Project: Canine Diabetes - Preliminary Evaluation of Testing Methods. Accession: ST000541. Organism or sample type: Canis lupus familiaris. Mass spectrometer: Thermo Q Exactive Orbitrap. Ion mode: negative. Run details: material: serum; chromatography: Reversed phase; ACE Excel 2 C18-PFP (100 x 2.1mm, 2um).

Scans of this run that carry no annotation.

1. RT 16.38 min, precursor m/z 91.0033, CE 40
MZ:65.014 ab:1000; MZ:51.144 ab:253

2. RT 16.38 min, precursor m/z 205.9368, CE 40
MZ:106.041 ab:1000; MZ:99.926 ab:453; MZ:92.087 ab:425; MZ:109.934 ab:250
MZ:92.080 ab:139; MZ:107.037 ab:90; MZ:65.014 ab:83; MZ:205.937 ab:74
MZ:174.884 ab:56; MZ:92.015 ab:54; MZ:131.829 ab:50; MZ:106.906 ab:44

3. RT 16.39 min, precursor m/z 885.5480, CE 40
MZ:78.959 ab:1000; MZ:283.265 ab:453; MZ:885.541 ab:310; MZ:251.954 ab:277
MZ:65.893 ab:232

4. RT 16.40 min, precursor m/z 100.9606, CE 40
MZ:100.961 ab:1000; MZ:83.930 ab:62

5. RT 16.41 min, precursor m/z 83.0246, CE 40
MZ:83.025 ab:1000; MZ:68.001 ab:12; MZ:66.959 ab:8

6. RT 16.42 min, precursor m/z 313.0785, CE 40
MZ:91.022 ab:1000; MZ:93.001 ab:363; MZ:74.990 ab:358; MZ:92.084 ab:69
MZ:253.247 ab:35; MZ:231.140 ab:32; MZ:68.887 ab:31

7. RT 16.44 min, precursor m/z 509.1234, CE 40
MZ:92.085 ab:1000; MZ:99.926 ab:981; MZ:509.123 ab:676; MZ:177.903 ab:292
MZ:177.939 ab:218; MZ:383.980 ab:186; MZ:345.035 ab:172; MZ:209.069 ab:160
MZ:337.278 ab:143

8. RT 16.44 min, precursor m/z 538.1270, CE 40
MZ:99.926 ab:1000; MZ:118.924 ab:627; MZ:474.129 ab:375; MZ:274.248 ab:343
MZ:133.933 ab:308; MZ:373.305 ab:294; MZ:51.078 ab:291; MZ:157.079 ab:287

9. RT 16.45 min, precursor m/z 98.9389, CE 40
MZ:98.939 ab:1000; MZ:92.087 ab:125; MZ:92.081 ab:100; MZ:78.965 ab:18
MZ:77.954 ab:18; MZ:83.095 ab:17

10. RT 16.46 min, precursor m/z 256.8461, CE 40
MZ:116.929 ab:1000; MZ:99.926 ab:67

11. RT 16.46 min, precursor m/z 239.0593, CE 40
MZ:223.029 ab:1000; MZ:92.086 ab:154; MZ:91.022 ab:143; MZ:74.990 ab:119
MZ:93.001 ab:98; MZ:149.010 ab:78; MZ:92.080 ab:48; MZ:115.921 ab:45
MZ:116.928 ab:30; MZ:206.996 ab:26; MZ:182.198 ab:24; MZ:225.902 ab:22

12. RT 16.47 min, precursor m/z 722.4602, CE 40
MZ:171.103 ab:1000; MZ:92.081 ab:917; MZ:92.088 ab:673; MZ:283.263 ab:208
MZ:78.959 ab:205; MZ:684.165 ab:155; MZ:662.430 ab:140; MZ:337.138 ab:139
MZ:277.931 ab:130; MZ:536.925 ab:129; MZ:321.263 ab:126

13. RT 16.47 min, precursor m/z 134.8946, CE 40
MZ:134.895 ab:1000; MZ:99.926 ab:76

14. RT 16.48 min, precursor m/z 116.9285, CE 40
MZ:116.929 ab:1000; MZ:99.926 ab:335; MZ:92.084 ab:20; MZ:100.926 ab:8

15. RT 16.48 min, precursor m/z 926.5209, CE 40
MZ:116.929 ab:1000; MZ:99.926 ab:46; MZ:92.084 ab:27; MZ:613.350 ab:25
MZ:669.622 ab:24; MZ:920.242 ab:23; MZ:294.322 ab:20

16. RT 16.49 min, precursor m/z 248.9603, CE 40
MZ:92.085 ab:1000; MZ:112.986 ab:392; MZ:137.848 ab:95; MZ:70.912 ab:88

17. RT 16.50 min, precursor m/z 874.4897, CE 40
MZ:116.929 ab:1000; MZ:99.925 ab:31

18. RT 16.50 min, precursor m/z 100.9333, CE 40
MZ:100.933 ab:1000; MZ:83.930 ab:12

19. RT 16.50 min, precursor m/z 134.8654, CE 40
MZ:134.866 ab:1000; MZ:99.926 ab:215

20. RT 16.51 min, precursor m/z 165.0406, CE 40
MZ:149.010 ab:1000; MZ:74.990 ab:136; MZ:66.009 ab:86; MZ:165.041 ab:78
MZ:93.001 ab:72; MZ:91.022 ab:45; MZ:72.943 ab:43; MZ:137.152 ab:31

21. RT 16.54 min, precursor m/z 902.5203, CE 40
MZ:116.929 ab:1000; MZ:99.926 ab:64

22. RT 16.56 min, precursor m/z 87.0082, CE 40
MZ:87.008 ab:1000; MZ:62.286 ab:190; MZ:64.947 ab:183

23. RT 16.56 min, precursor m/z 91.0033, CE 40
MZ:65.014 ab:1000; MZ:60.894 ab:256

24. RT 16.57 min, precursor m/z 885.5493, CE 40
MZ:885.541 ab:1000; MZ:78.959 ab:872; MZ:283.263 ab:687; MZ:762.586 ab:621
MZ:494.774 ab:606; MZ:596.068 ab:524; MZ:171.134 ab:504; MZ:293.694 ab:495
MZ:327.379 ab:489

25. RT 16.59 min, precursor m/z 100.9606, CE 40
MZ:100.961 ab:1000; MZ:83.930 ab:63

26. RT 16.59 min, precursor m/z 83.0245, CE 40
MZ:83.025 ab:1000; MZ:68.001 ab:13; MZ:66.958 ab:11

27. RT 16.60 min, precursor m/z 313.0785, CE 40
MZ:91.022 ab:1000; MZ:74.990 ab:356; MZ:93.001 ab:342; MZ:92.083 ab:73
MZ:242.186 ab:26; MZ:205.089 ab:23; MZ:169.800 ab:23; MZ:274.715 ab:23
MZ:111.061 ab:21

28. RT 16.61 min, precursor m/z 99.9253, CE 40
MZ:99.926 ab:1000; MZ:97.931 ab:77; MZ:83.930 ab:12; MZ:78.959 ab:8

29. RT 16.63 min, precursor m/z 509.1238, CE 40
MZ:99.926 ab:1000; MZ:92.085 ab:632; MZ:177.904 ab:626; MZ:92.081 ab:567
MZ:177.940 ab:495; MZ:115.921 ab:387

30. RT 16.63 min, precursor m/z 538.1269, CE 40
MZ:99.926 ab:1000; MZ:118.924 ab:821; MZ:76.109 ab:770; MZ:384.394 ab:705
MZ:101.045 ab:647; MZ:313.262 ab:626; MZ:138.965 ab:573; MZ:144.157 ab:542

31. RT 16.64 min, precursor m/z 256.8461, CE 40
MZ:116.929 ab:1000; MZ:99.926 ab:79; MZ:117.929 ab:25

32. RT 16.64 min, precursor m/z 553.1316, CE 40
MZ:92.084 ab:1000; MZ:116.929 ab:683; MZ:99.925 ab:123; MZ:537.126 ab:101
MZ:147.109 ab:86; MZ:77.930 ab:78

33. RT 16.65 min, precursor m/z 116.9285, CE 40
MZ:116.929 ab:1000; MZ:99.926 ab:352; MZ:92.087 ab:11; MZ:92.081 ab:10
MZ:100.926 ab:8

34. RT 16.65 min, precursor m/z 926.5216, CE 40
MZ:116.929 ab:1000; MZ:99.926 ab:95; MZ:766.918 ab:24; MZ:92.086 ab:24
MZ:265.724 ab:20; MZ:494.900 ab:20

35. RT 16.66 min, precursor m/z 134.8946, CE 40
MZ:134.895 ab:1000; MZ:99.926 ab:70

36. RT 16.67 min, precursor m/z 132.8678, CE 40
MZ:132.868 ab:1000; MZ:97.931 ab:8; MZ:92.086 ab:7

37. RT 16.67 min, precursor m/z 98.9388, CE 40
MZ:98.939 ab:1000; MZ:68.098 ab:15

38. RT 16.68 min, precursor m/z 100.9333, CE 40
MZ:100.933 ab:1000; MZ:92.084 ab:27; MZ:83.930 ab:16

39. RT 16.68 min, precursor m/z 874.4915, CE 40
MZ:116.929 ab:1000; MZ:99.925 ab:52; MZ:757.591 ab:29; MZ:114.934 ab:25
MZ:364.964 ab:22; MZ:62.060 ab:21

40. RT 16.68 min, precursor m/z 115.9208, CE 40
MZ:99.926 ab:1000; MZ:97.931 ab:91

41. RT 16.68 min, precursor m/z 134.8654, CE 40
MZ:134.866 ab:1000; MZ:99.926 ab:171

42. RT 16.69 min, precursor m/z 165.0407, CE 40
MZ:149.010 ab:1000; MZ:165.041 ab:105; MZ:74.990 ab:96; MZ:93.001 ab:92
MZ:91.022 ab:58; MZ:121.030 ab:33; MZ:96.969 ab:26; MZ:150.009 ab:25
MZ:66.009 ab:25

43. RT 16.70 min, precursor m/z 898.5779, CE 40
MZ:116.929 ab:1000; MZ:112.986 ab:703; MZ:583.961 ab:76; MZ:717.576 ab:70
MZ:217.196 ab:60

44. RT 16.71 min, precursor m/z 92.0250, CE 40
MZ:65.014 ab:1000; MZ:92.025 ab:253

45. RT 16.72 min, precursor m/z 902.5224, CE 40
MZ:116.929 ab:1000; MZ:92.084 ab:90; MZ:99.926 ab:57

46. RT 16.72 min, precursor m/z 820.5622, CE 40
MZ:279.235 ab:1000; MZ:283.265 ab:397; MZ:770.577 ab:364; MZ:78.959 ab:184
MZ:704.430 ab:122; MZ:92.083 ab:119; MZ:415.104 ab:112; MZ:130.903 ab:102
MZ:59.985 ab:94; MZ:113.909 ab:89

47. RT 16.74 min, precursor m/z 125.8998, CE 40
MZ:125.900 ab:1000; MZ:70.852 ab:110; MZ:52.181 ab:106

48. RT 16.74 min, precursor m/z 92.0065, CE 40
MZ:65.014 ab:1000

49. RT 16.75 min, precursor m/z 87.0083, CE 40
MZ:87.008 ab:1000; MZ:76.180 ab:132; MZ:64.202 ab:128

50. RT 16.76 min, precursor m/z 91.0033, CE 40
MZ:65.014 ab:1000; MZ:52.859 ab:594; MZ:65.333 ab:440

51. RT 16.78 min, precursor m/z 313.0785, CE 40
MZ:91.022 ab:1000; MZ:74.990 ab:436; MZ:93.001 ab:383; MZ:92.085 ab:52
MZ:115.921 ab:46; MZ:116.929 ab:41; MZ:59.967 ab:34; MZ:279.020 ab:33

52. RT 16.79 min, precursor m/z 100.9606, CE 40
MZ:100.961 ab:1000; MZ:83.931 ab:59

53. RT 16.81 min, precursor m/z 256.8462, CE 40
MZ:116.929 ab:1000; MZ:99.926 ab:84

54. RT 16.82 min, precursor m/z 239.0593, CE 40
MZ:223.029 ab:1000; MZ:91.022 ab:142; MZ:149.009 ab:130; MZ:74.990 ab:119
MZ:92.084 ab:116; MZ:93.001 ab:107; MZ:115.921 ab:79; MZ:116.929 ab:30
MZ:96.960 ab:23; MZ:206.997 ab:23; MZ:194.905 ab:22; MZ:142.925 ab:21

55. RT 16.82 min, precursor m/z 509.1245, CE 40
MZ:99.926 ab:1000; MZ:509.123 ab:735; MZ:92.082 ab:353; MZ:177.939 ab:333
MZ:92.087 ab:206; MZ:254.090 ab:172; MZ:58.004 ab:159; MZ:131.048 ab:155

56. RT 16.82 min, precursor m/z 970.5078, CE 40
MZ:116.929 ab:1000; MZ:875.101 ab:64; MZ:122.119 ab:39; MZ:168.152 ab:36

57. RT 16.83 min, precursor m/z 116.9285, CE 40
MZ:116.929 ab:1000; MZ:99.926 ab:346; MZ:100.926 ab:12; MZ:92.087 ab:10
MZ:92.081 ab:9

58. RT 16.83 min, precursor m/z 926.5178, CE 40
MZ:116.929 ab:1000; MZ:99.926 ab:96; MZ:114.934 ab:37; MZ:117.929 ab:26
MZ:222.841 ab:25; MZ:559.477 ab:23; MZ:577.497 ab:23; MZ:432.469 ab:22
MZ:432.197 ab:21

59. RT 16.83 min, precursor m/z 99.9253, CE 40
MZ:99.926 ab:1000; MZ:97.931 ab:71; MZ:92.084 ab:9; MZ:83.930 ab:7
MZ:85.929 ab:6; MZ:51.002 ab:5

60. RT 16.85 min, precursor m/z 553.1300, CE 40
MZ:116.929 ab:1000; MZ:553.134 ab:101; MZ:99.925 ab:92; MZ:304.319 ab:92
MZ:335.280 ab:90; MZ:92.082 ab:78; MZ:92.087 ab:76; MZ:108.057 ab:75
MZ:134.120 ab:69
